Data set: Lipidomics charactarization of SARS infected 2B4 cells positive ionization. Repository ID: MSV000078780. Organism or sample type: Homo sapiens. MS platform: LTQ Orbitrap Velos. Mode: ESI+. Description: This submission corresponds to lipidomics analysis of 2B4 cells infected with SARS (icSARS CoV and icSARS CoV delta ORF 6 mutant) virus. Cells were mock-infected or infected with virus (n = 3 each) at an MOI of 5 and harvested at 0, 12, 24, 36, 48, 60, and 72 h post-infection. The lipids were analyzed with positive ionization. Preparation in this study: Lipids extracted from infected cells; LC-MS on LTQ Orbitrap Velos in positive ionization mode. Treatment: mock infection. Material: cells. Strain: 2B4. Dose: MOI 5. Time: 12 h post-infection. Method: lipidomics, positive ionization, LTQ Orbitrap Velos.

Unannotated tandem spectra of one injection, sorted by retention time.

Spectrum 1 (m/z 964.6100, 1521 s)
779.479 999
835.403 914
947.719 797
946.568 720
817.499 586
761.388 483
929.636 434
723.302 377
964.623 363
705.323 354

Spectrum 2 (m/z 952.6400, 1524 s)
823.455 999
767.419 622
822.508 320
766.448 303
805.479 259
711.376 172
917.613 150
879.526 142
749.432 117
710.369 104

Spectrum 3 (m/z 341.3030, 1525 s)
285.232 999
267.251 490
97.097 238
95.089 235
123.080 178
109.080 173
81.069 154
111.094 130
137.086 125
249.194 123

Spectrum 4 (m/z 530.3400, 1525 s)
474.274 999
473.273 799
513.341 638
512.450 206
409.283 110
389.269 88
408.285 86
511.449 77
270.232 68
475.240 57

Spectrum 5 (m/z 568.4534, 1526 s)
281.122 999
284.247 228
358.167 190
285.240 189
550.422 185
332.280 144
195.059 139
225.033 130
167.046 102
298.251 88

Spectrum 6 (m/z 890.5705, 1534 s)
872.635 999
705.520 309
834.569 295
506.260 289
631.518 285
287.025 212
609.619 205
873.652 171
799.535 167
817.504 153

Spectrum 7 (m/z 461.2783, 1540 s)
405.206 999
387.197 258
443.252 220
405.871 45

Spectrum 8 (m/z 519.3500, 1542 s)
462.311 999
463.204 197
461.435 170
444.338 146
500.320 88
406.269 48

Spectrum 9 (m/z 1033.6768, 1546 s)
286.302 999
1015.716 962
1033.689 713
268.271 356
287.281 242
269.273 216
1016.691 206
1007.715 187
977.623 183
987.566 173

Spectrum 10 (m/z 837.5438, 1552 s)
652.558 999
577.508 341
819.521 124
651.579 103
820.508 50

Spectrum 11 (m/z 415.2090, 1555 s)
119.045 999
295.066 279
397.279 85
277.063 72
126.973 68
132.996 51

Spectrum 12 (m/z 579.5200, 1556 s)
266.192 999
265.188 812
240.162 524
239.160 484
267.168 416
322.233 333
505.488 263
523.408 247
561.420 229
248.170 192

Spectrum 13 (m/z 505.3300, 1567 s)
449.266 999
448.286 377
469.264 131
393.208 55
392.196 41

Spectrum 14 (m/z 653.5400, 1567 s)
342.256 999
341.274 895
653.540 480
343.275 227
368.238 220
367.229 138
185.065 131
171.067 131
635.570 131
201.109 121

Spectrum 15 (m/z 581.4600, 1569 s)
270.228 999
271.212 544
563.434 292
562.455 133
371.003 112
525.302 90
337.128 63

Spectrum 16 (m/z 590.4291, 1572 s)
573.397 999
303.153 235
476.309 189
572.451 153
314.310 102
544.414 67
534.370 63
420.321 61
475.256 52
313.304 44

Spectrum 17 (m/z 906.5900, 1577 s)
888.664 999
889.578 867
871.492 385
877.654 339
777.385 250
852.071 203
760.480 193
627.637 151
721.586 149
850.614 143

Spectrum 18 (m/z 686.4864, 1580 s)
347.175 999
228.194 871
175.147 407
193.158 356
403.237 335
211.168 260
441.289 117
291.112 104
109.101 79
95.085 66

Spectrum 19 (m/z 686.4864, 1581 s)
228.106 999
669.448 548
459.286 290
403.204 151
175.090 89
193.106 79
613.396 56
347.145 50
211.113 40

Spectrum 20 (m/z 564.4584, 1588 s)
270.278 999
546.486 544
321.199 224

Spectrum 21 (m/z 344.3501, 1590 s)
288.253 999
298.246 568
326.248 262
325.280 187
315.313 173
270.248 125
287.216 90
316.267 70
327.191 57
283.211 48

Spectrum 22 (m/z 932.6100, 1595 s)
914.636 999
286.905 964
932.601 931
747.420 483
859.479 414
876.518 325
785.498 280
691.299 273
903.577 235
627.566 227

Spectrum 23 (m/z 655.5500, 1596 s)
342.242 999
370.209 999
341.242 820
369.213 757
599.324 674
521.331 601
637.422 566
171.021 393
213.065 388
201.065 386

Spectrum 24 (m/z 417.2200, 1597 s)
361.154 999
399.264 121
311.263 98
305.126 75
119.032 62
360.399 51
164.976 44
120.038 42

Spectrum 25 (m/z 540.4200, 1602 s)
484.343 999
540.428 881
270.224 536
522.393 535
521.484 240
271.213 134
523.388 119
288.232 117
281.127 109
466.317 106

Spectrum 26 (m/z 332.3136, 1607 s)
122.038 999
284.261 705
314.261 623
315.173 139
313.302 118
296.328 51
270.333 48
275.236 43
74.093 42
297.256 41

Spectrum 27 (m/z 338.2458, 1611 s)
321.302 999
320.266 972
282.153 869
323.248 650
303.270 442
302.307 306
256.209 304
281.139 192
310.303 136
319.283 126

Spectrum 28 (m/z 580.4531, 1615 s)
270.234 999
580.462 736
562.463 291
337.162 92
271.233 54

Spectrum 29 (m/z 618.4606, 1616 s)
600.451 999
531.281 590
601.390 543
545.432 144
563.276 142
363.189 133
279.251 118
342.228 99
583.472 97
265.248 96

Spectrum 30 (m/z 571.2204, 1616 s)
554.192 999
553.570 252
197.118 195
515.308 178
339.941 104
552.449 42

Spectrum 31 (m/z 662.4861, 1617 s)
607.379 999
645.486 989
644.499 512
341.343 508
184.007 388
662.480 364
627.560 322
606.390 167
551.355 143
616.348 102

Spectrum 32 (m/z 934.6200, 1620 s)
674.530 999
916.715 398
283.000 196
673.621 177
676.602 135
878.629 107
926.026 96
652.584 82
905.659 76
749.448 67

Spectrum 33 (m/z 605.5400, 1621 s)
265.196 999
342.274 382
267.211 378
587.406 302
549.389 254
343.266 249
531.491 244
321.260 213
341.278 207
266.185 197

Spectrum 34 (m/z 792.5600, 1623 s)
607.577 999
297.127 319
774.581 216
606.607 198
605.579 133
184.013 104
610.313 81
227.147 49
775.538 45

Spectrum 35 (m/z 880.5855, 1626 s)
862.488 999
570.341 723
793.527 305
621.522 273
184.087 228
863.539 216
824.511 129
794.549 124
844.730 114
751.537 91

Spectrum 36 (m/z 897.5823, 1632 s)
897.588 999
259.079 994
639.418 115
637.537 107
203.015 94
260.084 45
679.514 43
187.990 40

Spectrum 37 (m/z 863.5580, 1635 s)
678.593 999
845.558 918
652.531 591
511.449 439
510.426 250
603.530 229
846.522 196
834.610 158
649.543 123
819.574 121

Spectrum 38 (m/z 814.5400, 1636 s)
629.543 999
628.590 167
627.548 103
796.564 88
603.539 79
630.182 43

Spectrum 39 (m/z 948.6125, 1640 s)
819.443 999
931.714 699
948.617 612
875.617 501
629.667 493
930.647 491
913.692 446
801.505 273
857.650 223
653.560 184

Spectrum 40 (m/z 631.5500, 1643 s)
631.547 999
346.256 838
345.259 587
347.257 211
290.202 202
289.198 194
556.540 180
342.282 179
267.219 160
268.219 146

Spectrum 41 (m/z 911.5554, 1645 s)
651.539 999
282.981 438
629.567 229
669.592 55

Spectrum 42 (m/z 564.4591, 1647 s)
564.455 999
270.237 423
546.453 201
321.175 124
547.403 22
271.258 22
382.310 18

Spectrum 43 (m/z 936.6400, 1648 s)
751.399 999
750.419 543
733.430 265
807.481 255
676.528 255
695.357 225
901.590 183
694.371 175
732.503 142
806.422 126

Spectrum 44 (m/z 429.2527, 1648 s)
373.160 999
340.985 68
411.315 57
374.164 44

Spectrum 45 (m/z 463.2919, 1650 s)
427.302 999
363.195 795
463.297 778
445.330 170
407.235 112
433.263 105

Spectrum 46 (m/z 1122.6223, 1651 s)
857.462 999
573.359 172
1105.601 155
289.091 122
989.587 106
1007.535 78
759.392 76
741.420 71
909.558 71
873.512 46

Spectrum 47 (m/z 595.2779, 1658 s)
578.157 999
239.165 315
321.958 234
539.309 44

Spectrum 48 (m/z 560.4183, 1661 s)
542.435 999
504.318 714
543.340 621
560.415 574
316.267 311
251.103 202
500.408 158
514.420 153
524.333 152
417.172 138

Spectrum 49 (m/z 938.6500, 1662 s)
753.405 999
752.418 855
661.409 409
751.462 282
696.354 279
903.600 233
809.428 214
697.394 205
735.484 198
808.536 198

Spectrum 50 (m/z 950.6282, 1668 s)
765.413 999
709.330 966
653.242 278
747.420 218
821.333 188
764.771 139
803.489 95
691.342 86
597.220 57
859.541 55

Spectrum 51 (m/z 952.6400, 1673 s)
767.409 999
711.363 849
766.480 641
710.373 550
655.252 211
749.438 201
654.293 181
765.595 161
709.476 151
823.489 150

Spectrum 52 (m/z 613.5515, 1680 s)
269.149 999
327.240 618
557.295 356
595.357 337
203.093 315
309.211 240
287.161 213
381.279 143
271.168 138
171.025 101

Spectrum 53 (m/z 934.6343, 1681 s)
749.392 999
805.404 250
693.321 249
731.421 224
899.647 117
787.598 102
843.683 76
861.449 60
527.421 59
637.303 42

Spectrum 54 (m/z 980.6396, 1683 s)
897.618 999
841.500 726
859.509 475
803.501 468
785.535 372
962.648 279
747.457 230
259.109 219
915.626 211
931.695 191

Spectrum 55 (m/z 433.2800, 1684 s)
377.192 999
433.278 452
397.293 393
363.181 381
415.320 74
398.302 61
364.141 41

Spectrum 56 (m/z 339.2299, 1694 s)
283.144 999
233.111 453
321.251 424
265.204 367
247.206 179
303.270 133
175.064 122
311.207 113
255.136 104
135.043 99

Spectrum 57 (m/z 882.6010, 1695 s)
864.597 999
544.360 420
622.535 361
795.589 322
627.640 241
846.545 199
572.375 191
865.692 182
184.019 146
683.561 143

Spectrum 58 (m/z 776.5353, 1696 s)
591.543 999
577.543 592
758.569 329
184.018 60
592.196 51

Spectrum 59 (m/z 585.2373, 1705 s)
568.113 999
211.129 235
339.950 144
297.106 59
529.313 52

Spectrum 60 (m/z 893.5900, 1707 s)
764.418 999
708.378 686
820.485 543
746.433 514
763.497 301
707.492 265
802.514 244
558.226 240
690.356 225
652.283 192

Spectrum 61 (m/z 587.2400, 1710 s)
570.112 999
211.113 137
341.960 100
568.661 53

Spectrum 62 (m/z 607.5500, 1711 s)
589.474 999
266.233 784
265.220 724
267.228 459
268.233 337
551.365 229
532.544 219
322.264 207
248.206 156
184.025 154

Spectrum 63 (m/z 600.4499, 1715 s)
544.359 999
313.248 739
314.236 534
582.348 267
583.452 182
543.495 162
270.221 65
269.257 56
488.340 53
263.196 50

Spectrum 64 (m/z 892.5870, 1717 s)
763.371 999
707.349 729
819.436 527
745.400 432
557.210 339
801.496 272
501.142 270
689.373 232
651.249 228
874.606 140

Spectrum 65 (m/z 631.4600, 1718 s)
342.279 999
341.278 681
343.264 475
614.426 206
613.469 172
346.240 167
347.259 164
132.101 146
345.230 125
265.234 102

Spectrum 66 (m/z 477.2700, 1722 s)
421.211 999
459.351 388
420.230 239
460.284 122
365.165 78
419.285 66
462.312 65
279.086 59
221.133 54
341.351 50

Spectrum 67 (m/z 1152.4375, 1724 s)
1134.982 999
1134.061 881
1117.519 545
1096.731 479
606.760 346
1020.717 330
1135.886 285
1106.889 275
887.488 256
1097.718 246

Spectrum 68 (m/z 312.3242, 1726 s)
294.256 999
295.202 331
256.101 216
284.265 99
242.143 95
192.147 91
276.273 91
237.220 87
255.297 75
238.238 74

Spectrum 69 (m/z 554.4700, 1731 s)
554.475 999
536.469 345
498.375 122
299.259 53
298.261 46
300.272 35
535.512 32
537.419 30
332.281 20
413.244 15

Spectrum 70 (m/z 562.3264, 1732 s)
506.292 999
516.319 807
328.139 527
544.387 441
316.277 342
252.092 331
311.147 224
503.395 175
206.080 175
255.069 161

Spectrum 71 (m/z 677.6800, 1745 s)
339.326 999
340.306 575
338.325 474
184.031 80
621.400 73
659.565 47
660.487 42

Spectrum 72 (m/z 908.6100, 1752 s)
648.479 999
890.586 756
891.701 316
283.061 275
650.564 228
227.169 201
255.197 177
873.619 175
287.069 107
879.679 101

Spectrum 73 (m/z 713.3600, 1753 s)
579.470 999
696.349 369
578.487 364
695.605 137
657.382 60
650.393 48

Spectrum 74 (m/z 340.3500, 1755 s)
322.306 999
304.292 554
323.319 518
305.284 247
255.243 44
269.244 43
241.194 42
283.240 41

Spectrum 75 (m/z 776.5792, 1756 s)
758.595 999
591.543 742
184.045 512
577.547 290

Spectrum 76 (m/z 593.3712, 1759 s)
537.317 999
575.429 705
547.372 445
298.224 271
585.120 254
459.278 180
519.358 149
299.304 143
574.489 119
576.394 95

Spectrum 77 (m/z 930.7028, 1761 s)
912.626 999
286.944 697
659.354 258
913.662 240
259.197 164
921.444 159
670.406 153
886.875 152
869.952 140
884.794 130

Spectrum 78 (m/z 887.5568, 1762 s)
627.537 999
282.975 735
605.571 341
869.565 74
645.543 59

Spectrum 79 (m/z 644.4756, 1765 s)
359.263 999
626.483 946
132.049 905
341.264 675
627.513 485
360.288 327
285.219 306
191.062 265
625.504 232
267.224 223

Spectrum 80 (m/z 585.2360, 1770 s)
568.111 999
529.244 342
211.124 215
339.931 122
297.092 94
298.229 52
566.446 42

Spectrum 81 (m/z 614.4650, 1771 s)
597.364 999
596.256 867
558.380 502
327.246 393
481.300 360
269.292 237
579.433 229
328.231 227
275.152 197
270.220 145

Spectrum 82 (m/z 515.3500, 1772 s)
458.300 999
459.221 594
457.374 138

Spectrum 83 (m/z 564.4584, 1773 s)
270.223 999
508.389 265
546.420 248
265.096 78

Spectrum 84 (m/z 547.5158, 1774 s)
210.133 999
530.493 820
227.139 321
529.528 59

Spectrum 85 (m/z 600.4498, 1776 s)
313.225 999
314.224 445
544.365 315
582.465 293
600.457 286
513.336 254
583.460 169
269.216 101
270.181 101
581.616 89

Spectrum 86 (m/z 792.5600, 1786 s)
607.528 999
606.594 193
774.530 142
605.554 133
183.982 52
608.256 45
758.561 41

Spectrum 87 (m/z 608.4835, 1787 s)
298.272 999
590.487 260
299.265 66
591.465 50
337.156 49
552.380 46

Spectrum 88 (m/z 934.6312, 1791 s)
749.366 999
674.584 324
693.331 245
805.567 217
731.480 213
787.584 114
916.692 105
899.654 101
843.614 97
673.584 95

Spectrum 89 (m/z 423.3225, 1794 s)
367.256 999
405.262 371
408.290 333
395.371 110
406.232 56
311.241 54

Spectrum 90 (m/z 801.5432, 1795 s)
219.117 999
784.523 303
783.716 222
183.992 148
728.348 100
782.603 59
203.047 58
621.499 41

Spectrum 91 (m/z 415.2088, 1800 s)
119.035 999
270.225 427
295.052 263
171.076 231
271.229 112
277.040 79
126.984 68
397.266 64
132.982 52

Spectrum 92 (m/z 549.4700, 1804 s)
549.467 999
270.224 495
271.240 492
493.307 215
219.126 102
531.416 76
220.117 75
306.158 55
305.176 41

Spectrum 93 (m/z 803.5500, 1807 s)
604.548 999
785.626 955
219.103 841
220.112 636
786.493 573
618.531 275
184.014 228
221.108 147
730.507 140
524.453 134

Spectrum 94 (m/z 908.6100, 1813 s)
648.507 999
890.612 520
650.527 257
891.686 244
282.976 186
647.682 164
879.712 96
649.583 94
281.081 70
626.555 59

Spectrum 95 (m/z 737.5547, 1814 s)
184.019 999
719.483 684
737.547 580
263.228 260
497.420 257
681.418 215
720.456 209
496.351 177
184.978 168
728.879 135

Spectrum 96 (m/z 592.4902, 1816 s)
592.497 999
298.273 403
574.489 166
321.163 74
575.458 27
299.260 23

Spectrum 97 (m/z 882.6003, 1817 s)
864.569 999
622.557 882
795.500 304
283.032 222
784.580 201
623.633 162
600.624 121
865.525 121
621.625 120
683.587 111

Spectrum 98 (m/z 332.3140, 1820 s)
332.316 999
122.016 366
314.296 329
284.295 260
315.253 67
276.170 61
313.391 59
305.162 30
296.250 24
304.241 16

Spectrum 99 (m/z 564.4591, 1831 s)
270.216 999
508.403 394
546.439 228
265.098 108
528.311 70
270.834 47

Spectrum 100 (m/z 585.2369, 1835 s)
568.007 999
529.308 319
211.132 201
297.205 184
339.937 119
566.490 112
298.219 109
528.327 60
325.293 49
